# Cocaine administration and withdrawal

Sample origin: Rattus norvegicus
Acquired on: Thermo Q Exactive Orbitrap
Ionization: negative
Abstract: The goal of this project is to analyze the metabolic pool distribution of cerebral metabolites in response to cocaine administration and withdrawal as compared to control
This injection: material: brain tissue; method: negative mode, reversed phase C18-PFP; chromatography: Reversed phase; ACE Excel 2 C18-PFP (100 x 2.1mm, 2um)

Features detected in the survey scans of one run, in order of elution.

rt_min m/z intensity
5.22 338.1 1.9e4
5.22 432.3 1.2e4
5.22 414.4 1.2e4
5.22 984.5 1.1e4
5.22 485.1 9.9e3
5.22 956.5 9.8e3
5.22 304.3 9.4e3
5.22 695.5 6.8e3
5.23 522.5 4.8e4
5.23 901.3 4.0e4
5.23 536.5 3.8e4
5.23 523.8 2.3e4
5.23 511.7 2.1e4
5.23 453.1 1.8e4
5.23 487.0 1.5e4
5.23 395.4 1.3e4
5.23 115.0 1.1e4
5.23 284.6 1.1e4
5.23 534.3 1.1e4
5.23 979.5 1.0e4
5.23 527.6 9.6e3
5.23 580.9 9.6e3
5.23 823.4 8.4e3
5.23 935.7 8.3e3
5.23 822.3 6.9e3
5.23 333.3 5.1e4
5.23 548.7 4.7e4
5.23 435.4 3.7e4
5.23 629.5 3.6e4
5.23 895.7 3.3e4
5.23 323.3 3.0e4
5.23 177.2 2.4e4
5.23 431.3 2.1e4
5.23 749.1 2.1e4
5.23 472.8 2.1e4
5.23 556.7 1.8e4
5.23 489.5 1.4e4
5.23 143.0 1.4e4
5.23 524.6 1.3e4
5.23 95.0 1.3e4
5.23 530.2 1.3e4
5.23 189.0 1.2e4
5.23 948.3 1.1e4
5.23 166.2 1.1e4
5.23 989.0 1.0e4
5.23 163.1 1.0e4
5.23 158.1 1.0e4
5.23 730.2 1.0e4
5.23 785.7 9.7e3
5.23 532.5 9.4e3
5.23 209.3 7.6e3
5.24 565.1 5.0e4
5.24 429.0 4.9e4
5.24 315.1 3.6e4
5.24 404.3 3.4e4
5.24 328.3 3.2e4
5.24 777.1 3.2e4
5.24 448.7 3.2e4
5.24 476.3 3.0e4
5.24 651.5 2.6e4
5.24 306.4 2.5e4
5.24 937.3 2.3e4
5.24 761.2 2.1e4
5.24 859.7 2.1e4
5.24 411.5 2.1e4
5.24 513.3 2.0e4
5.24 491.2 1.8e4
5.24 879.1 1.8e4
5.24 582.9 1.7e4
5.24 699.2 1.7e4
5.24 517.4 1.7e4
5.24 367.3 1.7e4
5.24 535.4 1.7e4
5.24 608.3 1.6e4
5.24 584.2 1.6e4
5.24 649.6 1.6e4
5.24 814.6 1.5e4
5.24 356.4 1.5e4
5.24 742.4 1.5e4
5.24 700.1 1.4e4
5.24 774.8 1.3e4
5.24 836.4 1.3e4
5.24 831.6 1.1e4
5.24 510.6 1.1e4
5.24 745.5 1.0e4
5.24 953.6 9.2e3
5.24 788.3 8.6e3
5.24 802.8 6.9e3
5.24 628.1 6.8e3
5.24 604.2 6.4e3
5.24 838.6 6.1e3
5.25 716.6 4.2e4
5.25 317.2 4.1e4
5.25 365.2 4.0e4
5.25 438.4 3.9e4
5.25 415.1 2.5e4
5.25 347.3 2.5e4
5.25 318.4 2.2e4
5.25 372.4 2.1e4
5.25 847.6 2.0e4
5.25 903.7 1.9e4
5.25 760.6 1.9e4
5.25 659.3 1.8e4
5.25 712.2 1.7e4
5.25 890.0 1.4e4
5.25 791.5 1.4e4
5.25 512.7 1.3e4
5.25 572.3 1.1e4
5.25 369.2 8.8e3
5.25 731.7 8.5e3
5.25 87.1 8.1e3
5.25 748.3 6.3e3
5.25 359.4 3.0e4
5.25 564.4 2.6e4
5.25 914.5 2.4e4
5.25 386.3 1.6e4
5.25 574.4 9.6e3
5.25 384.0 9.1e3
5.25 484.1 8.2e3
5.26 875.4 4.4e4
5.26 320.4 3.2e4
5.26 916.3 2.4e4
5.26 635.3 2.3e4
5.26 575.1 2.3e4
5.26 308.3 1.8e4
5.26 552.9 1.8e4
5.26 573.4 1.4e4
5.26 740.3 1.2e4
5.26 452.4 1.2e4
5.26 704.2 1.2e4
5.26 831.0 1.0e4
5.26 466.3 9.3e3
5.27 394.9 5.1e4
5.27 683.6 2.0e4
5.27 927.4 1.8e4
5.27 726.2 1.6e4
5.27 632.7 1.5e4
5.27 897.3 8.6e3
5.27 639.1 3.0e4
5.27 759.5 2.7e4
5.27 378.2 2.3e4
5.27 939.5 1.3e4
5.27 949.3 1.0e4
5.27 703.4 7.6e3
5.28 670.6 4.9e4
5.28 515.3 4.6e4
5.28 880.9 3.6e4
5.28 657.7 2.9e4
5.28 681.8 2.8e4
5.28 653.4 2.6e4
5.28 423.3 2.4e4
5.28 450.4 2.4e4
5.28 953.2 2.1e4
5.28 409.4 1.3e4
5.28 841.3 1.2e4
5.28 864.7 1.1e4
5.28 348.9 2.2e4
5.28 680.5 2.2e4
5.28 998.4 2.2e4
5.28 698.7 1.9e4
5.28 183.3 1.1e4
5.29 648.5 3.2e4
5.30 390.0 5.1e4
5.30 360.4 4.1e4
5.30 221.2 2.5e4
5.30 366.0 2.0e4
5.31 646.6 3.5e4
5.32 375.2 4.2e4
5.33 773.8 3.4e4
5.33 455.4 3.2e4
5.36 979.5 4.3e4
5.37 367.2 3.8e4
5.37 601.3 4.3e4
5.37 614.2 4.0e4
5.39 716.6 4.9e4
5.39 319.4 3.0e4
5.40 419.2 3.3e4
5.41 342.4 4.7e4
5.41 850.7 2.2e4
5.42 417.3 4.6e4
5.45 631.4 4.8e4
5.47 659.4 5.2e4
5.47 717.6 5.0e4
5.47 897.9 4.2e4
5.47 465.3 3.6e4
5.47 535.5 3.6e4
5.47 343.4 4.6e4
5.47 121.0 2.7e4
5.48 636.7 5.1e4
5.49 376.3 5.0e4
5.49 628.3 4.8e4
5.49 591.5 4.5e4
5.49 878.6 4.2e4
5.49 623.3 2.1e4
5.49 828.5 1.9e4
5.49 690.7 8.9e3
5.49 264.3 7.7e3
5.49 716.6 4.5e4
5.49 676.8 2.7e4
5.49 919.5 2.5e4
5.49 970.2 2.1e4
5.49 512.4 1.9e4
5.49 257.4 1.8e4
5.49 516.3 1.1e4
5.50 915.5 3.8e4
5.50 945.3 3.1e4
5.50 899.5 2.9e4
5.50 412.5 1.1e4
5.50 173.1 9.9e3
5.50 639.1 5.2e4
5.50 459.5 3.3e4
5.50 556.1 3.1e4
5.50 403.6 2.5e4
5.50 859.7 2.4e4
5.50 839.4 2.0e4
5.50 404.5 2.0e4
5.50 754.7 1.9e4
5.50 967.2 1.7e4
5.50 995.9 1.5e4
5.50 221.3 1.4e4
5.50 389.1 1.3e4
5.50 865.6 1.3e4
5.50 439.3 1.0e4
5.50 711.6 7.1e3
5.51 645.6 4.6e4
5.51 646.7 4.2e4
5.51 447.4 4.1e4
5.51 367.0 4.0e4
5.51 674.6 3.7e4
5.51 398.1 3.3e4
5.51 759.4 3.3e4
5.51 267.3 3.2e4
5.51 382.9 3.2e4
5.51 938.2 2.3e4
5.51 185.0 1.9e4
5.51 547.1 1.9e4
5.51 157.2 1.8e4
5.51 115.1 1.8e4
5.51 508.6 1.8e4
5.51 911.0 1.6e4
5.51 723.3 1.6e4
5.51 609.3 1.3e4
5.51 803.0 1.2e4
5.51 423.4 1.1e4
5.51 780.7 1.1e4
5.51 187.0 7.1e3
5.51 85.2 6.2e3
5.52 534.0 5.0e4
5.52 927.0 4.5e4
5.52 355.0 4.0e4
5.52 517.6 3.7e4
5.52 383.6 2.3e4
5.52 405.4 2.1e4
5.52 907.9 1.6e4
5.52 463.5 1.4e4
5.52 844.1 1.2e4
5.52 944.4 1.2e4
5.52 936.3 1.1e4
5.52 749.7 8.5e3
5.52 571.5 7.3e3
5.52 481.6 7.2e3
5.53 380.5 3.8e4
5.53 652.9 2.4e4
5.53 665.8 1.4e4
5.53 964.4 1.2e4
5.53 821.2 1.2e4
5.53 480.5 1.0e4
5.53 406.7 9.9e3
5.53 619.5 9.4e3
5.53 487.4 8.8e3
5.53 617.2 4.0e4
5.53 890.2 3.5e4
5.53 593.6 2.9e4
5.53 402.4 2.7e4
5.53 837.5 2.7e4
5.53 542.0 2.4e4
5.53 652.0 2.2e4
5.53 372.3 1.9e4
5.53 89.0 1.9e4
5.53 959.5 1.5e4
5.53 849.5 1.5e4
5.53 773.5 1.5e4
5.53 960.4 1.5e4
5.53 913.8 1.5e4
5.53 625.4 1.2e4
5.53 701.8 1.2e4
5.53 709.4 1.2e4
5.53 941.4 1.2e4
5.53 806.4 9.9e3
5.53 939.1 9.9e3
5.53 731.2 8.8e3
5.53 732.1 8.5e3
5.53 485.6 6.8e3
5.54 382.0 3.5e4
5.54 603.8 2.6e4
5.54 632.9 2.5e4
5.54 904.4 2.3e4
5.54 658.7 2.2e4
5.54 917.7 1.9e4
5.54 391.9 1.4e4
5.54 390.7 1.4e4
5.54 462.2 1.3e4
5.54 438.3 1.3e4
5.54 693.3 1.3e4
5.54 651.4 4.9e4
5.54 652.5 3.5e4
5.54 583.9 3.3e4
5.54 761.8 3.0e4
5.54 464.3 2.8e4
5.54 580.1 2.4e4
5.54 931.3 2.0e4
5.54 680.6 1.7e4
5.54 820.3 1.7e4
5.54 796.6 1.4e4
5.54 712.5 1.1e4
5.54 744.4 1.1e4
5.54 530.6 7.6e3
5.54 482.3 7.4e3
5.54 654.4 6.4e3
5.55 921.3 3.3e4
5.55 728.5 2.6e4
5.55 554.0 1.9e4
5.55 736.6 1.3e4
5.55 818.9 1.3e4
5.55 702.6 9.8e3
5.56 605.7 2.8e4
5.56 433.4 2.0e4
5.56 794.1 1.1e4
5.56 620.3 9.6e3
5.56 811.6 8.7e3
5.56 84.9 7.6e3
5.56 275.4 7.4e3
5.56 632.4 4.4e4
5.56 627.5 3.3e4
5.56 581.9 2.5e4
5.56 764.7 2.4e4
5.56 511.5 2.4e4
5.56 869.5 2.1e4
5.56 985.7 1.9e4
5.56 449.3 1.8e4
5.56 428.4 1.6e4
5.56 538.5 1.3e4
5.56 653.6 1.2e4
5.56 860.7 1.1e4
5.56 677.9 1.0e4
5.57 952.3 4.6e4
5.57 541.6 4.2e4
5.57 517.5 3.6e4
5.57 997.3 3.6e4
5.57 473.3 2.6e4
5.57 550.5 2.6e4
5.57 719.3 2.5e4
5.57 543.0 2.3e4
5.57 401.3 2.2e4
5.57 518.7 2.1e4
5.57 241.3 2.0e4
5.57 348.3 1.9e4
5.57 483.4 1.1e4
5.57 790.7 9.9e3
5.57 197.0 8.9e3
5.57 748.6 8.6e3
5.57 649.5 4.7e4
5.57 416.2 3.4e4
5.57 664.4 3.3e4
5.57 410.2 1.7e4
5.57 161.1 1.5e4
5.57 342.2 1.3e4
5.57 722.5 9.6e3
5.57 488.3 7.4e3
5.58 605.1 4.8e4
5.58 538.9 3.9e4
5.58 672.9 2.6e4
5.58 647.7 1.9e4
5.58 143.1 1.8e4
5.58 817.1 1.5e4
5.58 137.1 1.2e4
5.58 778.0 8.5e3
5.58 165.2 6.8e3
5.59 562.6 4.9e4
5.59 448.5 4.8e4
5.59 586.2 4.7e4
5.59 687.8 4.5e4
5.59 899.6 4.5e4
5.59 878.2 4.1e4
5.59 719.7 3.2e4
5.59 882.8 2.9e4
5.59 914.5 2.9e4
5.59 623.7 2.8e4
5.59 843.8 2.3e4
5.59 956.0 2.2e4
5.59 737.4 1.9e4
5.59 715.6 1.8e4
5.59 597.5 1.6e4
5.59 171.2 3.9e4
5.59 383.1 3.7e4
5.59 777.4 2.8e4
5.59 482.3 2.6e4
5.59 343.3 2.5e4
5.59 169.1 2.4e4
5.59 909.0 2.4e4
